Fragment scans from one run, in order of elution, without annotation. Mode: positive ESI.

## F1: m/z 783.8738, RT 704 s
783.8737,10000
226.9479,144
687.4679,114
764.8657,82
737.4965,55
764.5257,55
687.1272,52
781.6947,51

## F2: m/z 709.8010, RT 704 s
687.1375,10000
686.8007,8818
687.4683,7622
687.8011,3750
688.1409,2170
707.1653,1860
708.1723,1625
706.4854,1010
226.9509,935
707.4879,700
365.1319,690
200.9514,630
706.1502,580
688.4715,560
107.9630,465
158.9641,440
687.4050,395
683.1775,390

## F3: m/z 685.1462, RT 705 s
216.9231,10000
218.9183,9294
226.9483,8272
409.2654,8015
158.9642,7245
438.2777,6346
682.3231,4872

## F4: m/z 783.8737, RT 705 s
783.8752,10000
764.5274,121
158.9622,96
687.1353,86
226.9507,77
781.1873,65
764.1898,64
782.1844,57
216.9200,56
90.9742,52
438.2991,50

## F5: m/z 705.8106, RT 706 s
686.7992,10000
687.1395,8091
687.4717,4802
705.8138,4468
687.8019,2045
226.9514,1703
158.9632,1022
688.1359,788
265.9619,768
223.0678,701
135.0022,628
281.0477,534

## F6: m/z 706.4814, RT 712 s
706.4829,10000
686.8016,3571
687.1353,3426
687.4697,1805
226.9506,974
129.9845,632
158.9623,526
365.1405,474
265.9593,451
216.9234,323
688.1393,316
703.5894,316
360.0350,312
687.8098,301
177.0500,293

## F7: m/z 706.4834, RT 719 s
706.4840,10000
686.7968,177
687.4749,166
226.9490,152
158.9637,116
90.9736,110
216.9190,105
129.9836,83
679.4575,83
704.7424,79
687.1304,77
438.2862,69

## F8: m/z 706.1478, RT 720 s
706.1494,10000
226.9472,324
90.9759,165
216.9216,145
687.1284,123
525.3463,106
158.9624,103
365.1351,91
681.4706,77
200.9538,72
686.7962,67

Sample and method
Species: Homo sapiens
MS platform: maXis
Sample: clinical group: pregnant; treatment: after probiotic supplement; material: vaginal swab; method: C18 RP-UHPLC, positive, Bruker maXis Impact
Project: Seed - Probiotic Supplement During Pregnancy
